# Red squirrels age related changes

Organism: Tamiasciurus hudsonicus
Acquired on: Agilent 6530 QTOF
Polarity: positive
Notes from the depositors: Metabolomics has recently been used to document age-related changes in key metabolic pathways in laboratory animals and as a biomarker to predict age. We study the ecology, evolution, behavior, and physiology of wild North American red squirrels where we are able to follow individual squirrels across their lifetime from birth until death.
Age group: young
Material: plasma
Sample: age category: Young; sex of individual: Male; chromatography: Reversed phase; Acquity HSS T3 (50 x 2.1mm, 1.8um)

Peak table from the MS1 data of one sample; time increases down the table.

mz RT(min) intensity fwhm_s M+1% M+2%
471.293 18.79 3.1e3 6 - -
221.152 18.79 2.6e3 10 - -
923.013 18.79 2.4e3 120 25 -
167.013 18.83 7.2e3 574 - -
291.160 18.83 5.9e3 4 18 -
251.165 18.83 4.0e3 6 21 -
143.993 18.84 3.7e3 3 - -
296.221 18.85 2.9e3 7 - -
367.245 18.86 5.1e3 9 28 -
351.215 18.86 5.1e3 8 - -
311.220 18.86 2.5e3 17 - -
357.204 18.88 8.9e3 6 21 -
375.216 18.88 3.0e3 6 27 -
198.186 18.89 2.9e3 4 - -
110.009 18.91 4.8e3 786 - -
317.210 18.91 3.1e3 8 - -
358.296 18.92 1.0e4 5 24 -
335.221 18.93 1.0e4 9 25 -
295.226 18.94 3.7e3 8 - -
140.992 18.97 3.6e3 8 - -
143.960 18.98 9.3e3 35 - -
355.247 18.98 3.3e3 5 - -
139.966 18.98 3.0e3 36 - -
244.227 19.02 3.2e3 5 20 -
191.179 19.03 1.5e4 5 19 -
209.190 19.03 1.0e4 5 19 -
223.205 19.03 7.7e3 5 18 -
135.117 19.03 7.3e3 5 13 -
153.127 19.03 5.3e3 5 - -
143.993 19.03 3.6e3 9 - -
311.153 19.03 2.8e3 4 - -
265.174 19.03 3.5e3 5 - -
479.336 19.08 1.1e4 4 31 -
319.196 19.08 4.7e3 4 - -
461.326 19.08 3.3e3 5 39 -
519.330 19.09 1.2e4 4 32 8
277.145 19.09 6.0e3 4 21 -
313.237 19.09 2.6e3 36 - -
237.152 19.09 3.9e3 5 - -
355.243 19.10 3.2e3 4 25 -
158.998 19.13 1.3e4 444 - -
265.178 19.13 4.2e3 15 17 -
317.211 19.13 3.5e3 5 - -
332.184 19.14 3.3e3 5 44 -
343.225 19.14 3.1e3 7 29 -
113.964 19.18 4.6e3 445 - -
139.966 19.20 3.1e3 79 - -
343.296 19.21 1.1e4 5 23 -
413.268 19.24 2.6e3 4 40 -
353.230 19.27 4.6e3 8 - -
140.994 19.27 3.6e3 6 - -
244.226 19.28 3.0e3 4 - -
191.180 19.29 1.2e4 5 18 -
223.206 19.29 6.8e3 4 18 -
311.154 19.29 2.4e3 3 - -
209.190 19.29 8.8e3 5 16 -
135.117 19.29 5.4e3 5 18 -
153.127 19.29 5.0e3 5 14 -
142.968 19.31 4.8e3 102 - -
140.989 19.31 3.2e3 15 - -
606.343 19.32 2.8e3 11 - -
128.988 19.34 7.3e3 445 - -
233.190 19.35 7.0e3 5 15 -
279.229 19.35 2.7e3 9 25 -
281.175 19.36 4.6e3 6 - -
299.163 19.38 9.6e3 3 22 -
294.206 19.38 2.7e3 5 - -
221.119 19.39 3.0e3 3 - -
239.095 19.43 1.0e4 5 23 -
493.152 19.43 4.3e3 6 28 -
421.223 19.43 3.3e3 5 - -
665.373 19.43 3.1e3 5 37 -
492.145 19.43 3.0e3 5 - -
456.260 19.44 1.2e4 5 30 -
263.201 19.44 8.9e3 4 20 -
523.186 19.44 5.5e3 5 34 -
400.306 19.44 5.2e3 6 34 -
403.214 19.44 3.8e3 5 33 -
313.093 19.44 3.4e3 5 - -
483.198 19.44 2.7e3 5 29 -
437.197 19.45 3.5e3 5 - -
273.183 19.48 4.5e3 8 - -
529.311 19.48 2.5e3 4 31 -
336.229 19.49 2.7e3 9 - -
263.169 19.50 6.5e3 4 - -
357.205 19.50 5.3e3 5 26 -
331.189 19.52 1.5e4 5 24 -
309.207 19.52 9.4e3 5 - -
235.167 19.52 4.5e3 6 - -
129.982 19.53 3.1e3 113 - -
140.993 19.56 3.3e3 12 - -
534.316 19.57 3.3e3 5 34 -
512.336 19.58 1.3e4 5 27 6
338.264 19.59 4.6e3 6 - -
275.643 19.59 2.5e3 3 - -
359.219 19.59 8.2e3 5 23 -
338.267 19.59 3.9e3 4 - -
317.212 19.60 4.3e3 12 - -
343.226 19.63 4.5e3 5 29 -
303.160 19.64 2.4e3 5 - -
420.279 19.66 6.5e3 5 29 11
411.255 19.66 2.5e3 6 - -
273.190 19.68 2.4e3 11 - -
357.206 19.69 6.4e3 6 - -
622.305 19.69 2.4e3 5 50 53
983.678 19.69 4.6e3 4 72 31
565.306 19.70 7.3e3 5 39 -
231.139 19.71 4.0e3 6 22 -
336.226 19.72 4.6e3 6 - -
313.237 19.72 4.1e3 11 22 -
297.240 19.72 2.5e3 19 - -
285.220 19.74 4.8e3 4 30 -
293.210 19.74 3.1e3 7 30 -
301.217 19.75 1.3e4 5 26 11
333.206 19.75 2.5e3 21 - -
123.004 19.76 3.1e3 393 - -
513.320 19.77 8.6e3 5 35 -
277.189 19.77 3.2e3 5 - -
291.196 19.78 1.5e4 5 23 -
479.337 19.79 5.2e3 5 36 -
267.194 19.79 9.4e3 5 20 -
501.318 19.79 3.5e3 6 33 -
227.201 19.80 6.8e3 5 20 -
435.201 19.81 3.3e3 5 - -
315.233 19.81 2.5e3 3 - -
435.198 19.83 3.3e3 4 - -
357.205 19.84 5.3e3 5 28 -
199.169 19.84 2.4e3 5 - -
336.223 19.84 2.4e3 3 - -
221.153 19.85 4.6e3 5 - -
325.200 19.85 3.1e3 7 - -
359.219 19.85 2.8e3 7 - -
279.224 19.87 2.7e3 3 - -
322.649 19.88 2.6e3 5 - -
297.241 19.88 2.4e3 6 - -
158.010 19.89 2.7e3 42 - -
332.281 19.90 3.1e3 5 - -
140.994 19.91 3.6e3 19 - -
143.034 19.93 2.4e3 6 - -
387.248 19.95 2.5e3 5 - -
285.148 19.96 5.9e3 10 16 -
265.180 19.96 4.7e3 6 20 -
311.120 19.97 7.8e3 4 - -
185.154 19.97 6.8e3 5 15 -
264.129 19.97 6.4e3 4 - -
280.102 19.97 4.7e3 5 - -
321.128 19.97 4.5e3 4 - -
587.357 19.97 3.1e3 4 52 -
269.108 19.97 2.8e3 5 - -
323.135 19.97 2.6e3 5 - -
223.104 19.97 2.6e3 5 - -
645.362 19.97 2.3e3 6 48 -
301.180 19.98 1.1e4 5 19 -
296.223 19.98 8.1e3 4 29 -
420.279 19.99 1.2e4 5 27 9
167.142 19.99 3.9e3 5 - -
257.122 19.99 3.3e3 5 - -
703.448 20.01 3.0e3 4 51 -
453.186 20.01 2.4e3 5 - -
581.286 20.02 3.9e3 6 44 -
606.334 20.03 1.3e4 6 42 14
463.342 20.03 9.1e3 5 38 -
622.304 20.03 6.9e3 6 47 -
526.411 20.03 5.0e3 5 36 -
512.395 20.03 4.5e3 5 - -
299.119 20.03 3.9e3 6 - -
519.310 20.03 3.9e3 6 36 -
743.507 20.03 3.8e3 4 77 -
624.311 20.03 3.8e3 7 43 42
851.549 20.03 3.4e3 4 54 30
351.229 20.03 3.2e3 4 - -
379.246 20.03 3.2e3 6 - -
445.332 20.04 9.7e3 5 34 -
339.252 20.04 6.0e3 5 25 -
252.128 20.04 3.0e3 6 - -
691.446 20.04 2.9e3 5 50 -
319.208 20.04 2.7e3 5 - -
349.237 20.04 2.4e3 6 32 -
612.291 20.04 5.0e3 6 45 26
598.325 20.04 3.3e3 5 42 -
561.295 20.05 2.5e3 7 40 -
596.289 20.06 3.6e3 5 - -
265.180 20.06 2.5e3 4 - -
231.138 20.07 3.8e3 5 - -
338.262 20.08 3.3e3 4 - -
281.177 20.08 2.8e3 5 - -
522.287 20.15 2.7e3 10 43 -
464.284 20.16 5.5e3 8 36 -
140.989 20.19 3.2e3 7 - -
432.333 20.19 1.0e4 5 29 -
259.190 20.20 4.9e3 5 24 -
147.066 20.20 4.5e3 5 15 -
129.054 20.21 5.3e3 5 - -
221.154 20.21 4.3e3 5 17 -
140.993 20.21 3.5e3 16 - -
271.172 20.21 2.9e3 6 - -
365.136 20.22 4.0e3 6 - -
365.228 20.22 3.1e3 8 - -
399.182 20.22 2.6e3 4 - -
249.185 20.23 1.2e4 5 19 -
301.143 20.24 1.2e4 4 17 -
167.023 20.24 6.5e3 2 - -
333.206 20.24 4.4e3 11 - -
301.207 20.24 4.0e3 4 - -
330.263 20.24 3.1e3 5 - -
313.236 20.24 2.5e3 5 - -
311.220 20.24 2.5e3 10 - -
143.031 20.24 2.3e3 20 - -
302.146 20.24 2.3e3 5 - -
295.227 20.24 7.2e3 6 25 -
149.020 20.24 3.6e3 3 - -
451.174 20.24 2.8e3 5 32 -
277.214 20.24 2.7e3 8 - -
351.201 20.24 2.4e3 4 - -
241.182 20.25 5.5e3 5 17 -
267.193 20.27 4.4e3 8 22 -
223.134 20.31 4.8e3 4 - -
224.139 20.31 3.2e3 4 - -
140.962 20.31 2.4e3 11 - -
310.237 20.31 2.3e3 6 - -
167.013 20.33 6.8e3 91 - -
142.965 20.33 4.3e3 4 - -
577.373 20.34 2.4e3 5 41 -
635.378 20.35 2.7e3 6 46 -
455.303 20.36 1.3e4 7 - -
456.310 20.36 9.9e3 6 28 -
478.293 20.36 6.8e3 6 38 -
407.186 20.36 3.6e3 3 34 -
232.133 20.36 3.1e3 7 - -
317.213 20.36 2.3e3 5 - -
394.274 20.37 2.8e3 6 - -
279.230 20.39 8.5e3 4 - -
177.104 20.39 3.8e3 5 23 -
297.242 20.40 7.7e3 5 21 -
315.253 20.40 6.8e3 5 - -
221.154 20.40 6.4e3 5 14 -
409.221 20.42 1.2e4 5 25 -
244.227 20.43 3.8e3 4 25 -
404.264 20.43 3.1e3 5 29 -
295.195 20.44 4.4e3 4 23 -
266.209 20.44 3.9e3 5 - -
243.136 20.45 6.8e3 5 20 -
291.194 20.45 3.8e3 6 28 -
255.199 20.45 2.8e3 6 - -
317.211 20.46 5.1e3 6 - -
365.231 20.46 2.8e3 10 27 -
343.226 20.47 3.0e3 5 25 -
391.281 20.49 2.7e3 4 - -
428.209 20.49 2.5e3 5 46 -
413.268 20.50 2.7e3 4 40 -
335.221 20.53 1.1e4 6 20 -
200.201 20.53 5.9e3 5 18 -
636.313 20.53 3.9e3 6 38 10
833.424 20.53 2.6e3 6 50 -
421.221 20.54 1.3e4 5 22 -
303.194 20.54 8.8e3 5 23 -
263.200 20.54 7.7e3 5 18 -
416.265 20.54 2.7e3 4 - -
205.195 20.54 6.1e3 5 21 -
295.225 20.54 2.6e3 7 - -
345.172 20.55 3.6e3 4 - -
143.031 20.55 2.3e3 12 - -
457.368 20.60 1.1e4 5 36 -
633.400 20.60 4.9e3 5 43 -
475.378 20.60 3.9e3 4 36 -
373.271 20.60 2.7e3 3 - -
753.373 20.60 2.5e3 5 48 -
163.076 20.62 4.4e3 6 14 -
319.227 20.69 1.2e4 5 27 -
359.220 20.69 8.2e3 5 23 11
317.211 20.70 9.9e3 5 23 -
355.226 20.70 4.4e3 5 32 -
333.218 20.70 2.7e3 3 29 -
139.967 20.70 2.5e3 25 - -
335.224 20.70 2.4e3 9 - -
300.290 20.72 1.2e4 5 27 -
282.279 20.72 2.6e3 6 - -
158.012 20.73 2.4e3 78 - -
289.156 20.74 7.1e3 5 16 -
267.178 20.74 3.3e3 4 - -
333.210 20.76 2.9e3 3 - -
579.295 20.81 3.7e3 4 31 -
57.071 20.81 3.5e3 6 - -
249.182 20.81 3.3e3 6 24 -
287.236 20.84 2.5e3 6 - -
290.157 20.85 4.6e3 3 - -
373.232 20.86 4.0e3 6 - -
446.349 20.87 1.4e4 5 32 -
346.239 20.87 3.8e3 5 31 -
345.230 20.87 2.9e3 7 - -
211.109 20.87 2.7e3 5 - -
281.247 20.88 9.8e3 5 21 -
368.223 20.88 3.7e3 5 - -
345.232 20.88 3.1e3 6 - -
355.219 20.88 3.1e3 6 - -
313.145 20.89 1.3e4 4 23 -
91.055 20.89 3.7e3 5 - -
299.256 20.89 3.4e3 5 - -
198.626 20.89 3.0e3 4 40 -
385.222 20.89 7.2e3 5 23 -
293.210 20.91 3.7e3 14 29 -
333.207 20.91 2.5e3 4 - -
338.240 20.92 2.9e3 9 - -
291.228 20.94 4.0e3 6 24 -
387.218 20.94 2.9e3 5 - -
409.203 20.95 2.7e3 5 - -
140.962 20.95 2.6e3 44 - -
387.224 20.95 2.6e3 4 - -
205.086 20.96 1.4e4 5 14 -
149.023 20.97 1.2e4 5 - -
579.294 20.97 6.0e3 4 40 -
469.295 20.97 3.2e3 4 31 -
447.312 20.98 4.8e3 4 35 -
330.337 20.99 3.0e3 5 - -
315.198 21.02 1.5e4 5 25 -
435.244 21.02 2.8e3 5 44 -
338.231 21.03 4.7e3 3 - -
279.203 21.04 5.7e3 4 - -
323.203 21.04 4.9e3 4 - -
339.245 21.04 2.5e3 6 - -
142.963 21.05 3.1e3 3 - -
475.379 21.07 8.1e3 4 32 -
577.343 21.07 5.3e3 4 40 16
235.168 21.08 2.7e3 5 - -
385.226 21.08 2.5e3 4 - -
237.151 21.09 3.0e3 6 - -
345.241 21.09 5.0e3 4 - -
305.247 21.09 4.4e3 4 26 -
378.242 21.10 7.3e3 5 26 -
531.364 21.10 5.0e3 5 29 -
333.191 21.10 2.9e3 4 - -
239.165 21.11 1.1e4 4 16 -
335.221 21.11 2.4e3 3 - -
302.306 21.12 1.2e4 4 21 -
295.218 21.13 2.4e3 3 - -
311.206 21.14 2.5e3 5 - -
311.203 21.14 2.5e3 4 - -
313.220 21.15 2.5e3 3 27 -
424.343 21.16 5.5e3 4 32 -
423.221 21.18 1.3e4 4 28 -
401.236 21.18 3.5e3 5 - -
279.225 21.19 4.0e3 3 - -
401.232 21.19 3.4e3 5 - -
634.304 21.20 2.3e3 4 - -
341.213 21.22 3.1e3 6 - -
445.259 21.22 2.7e3 4 - -
253.217 21.23 1.5e4 5 20 10
333.206 21.23 8.9e3 5 22 -
271.226 21.24 6.3e3 7 22 -
351.234 21.24 3.4e3 8 - -
378.261 21.26 6.8e3 4 27 -
454.295 21.27 1.5e4 4 38 -
453.288 21.28 8.0e3 4 - -
540.365 21.28 7.8e3 4 34 -
183.174 21.28 5.6e3 5 - -
243.195 21.28 5.0e3 4 - -
562.348 21.28 3.8e3 5 33 -
392.262 21.28 2.4e3 5 - -
317.214 21.29 1.3e4 5 - -
318.220 21.29 5.2e3 4 - -
380.277 21.29 3.0e3 4 - -
281.246 21.29 1.6e4 3 25 -
309.204 21.29 1.4e4 4 20 -
299.257 21.29 6.0e3 4 23 -
673.463 21.29 5.2e3 3 - -
355.223 21.29 3.8e3 4 - -
283.230 21.29 3.7e3 5 - -
198.623 21.29 3.6e3 3 - -
178.114 21.29 2.6e3 5 - -
269.210 21.30 8.7e3 5 20 -
411.306 21.31 3.4e3 4 - -
347.251 21.32 5.1e3 3 - -
402.357 21.33 7.5e3 4 26 -
371.326 21.34 7.0e3 5 - -
140.994 21.34 4.2e3 58 - -
393.303 21.34 3.0e3 3 - -
294.214 21.35 3.7e3 5 - -
372.347 21.37 4.8e3 4 - -
427.283 21.38 5.1e3 4 32 -
490.297 21.40 3.0e3 3 - -
400.343 21.41 1.3e4 4 28 -
468.310 21.41 7.4e3 4 39 -
492.308 21.41 2.6e3 4 45 -
497.297 21.41 2.5e3 5 - -
436.285 21.42 5.2e3 4 37 -
335.220 21.45 1.0e4 13 23 -
321.240 21.45 4.4e3 9 26 -
271.225 21.45 3.7e3 5 - -
255.232 21.46 1.4e4 5 20 -
480.309 21.46 4.1e3 4 44 18
297.242 21.47 1.0e4 14 22 -
247.227 21.47 7.8e3 4 - -
370.295 21.47 5.6e3 4 29 -
311.197 21.47 3.8e3 7 - -
237.221 21.47 3.7e3 3 19 -
280.232 21.47 2.7e3 4 - -
281.234 21.49 2.4e3 8 - -
405.264 21.50 2.3e3 5 - -
517.388 21.51 5.7e3 4 38 -
399.252 21.51 4.2e3 5 - -
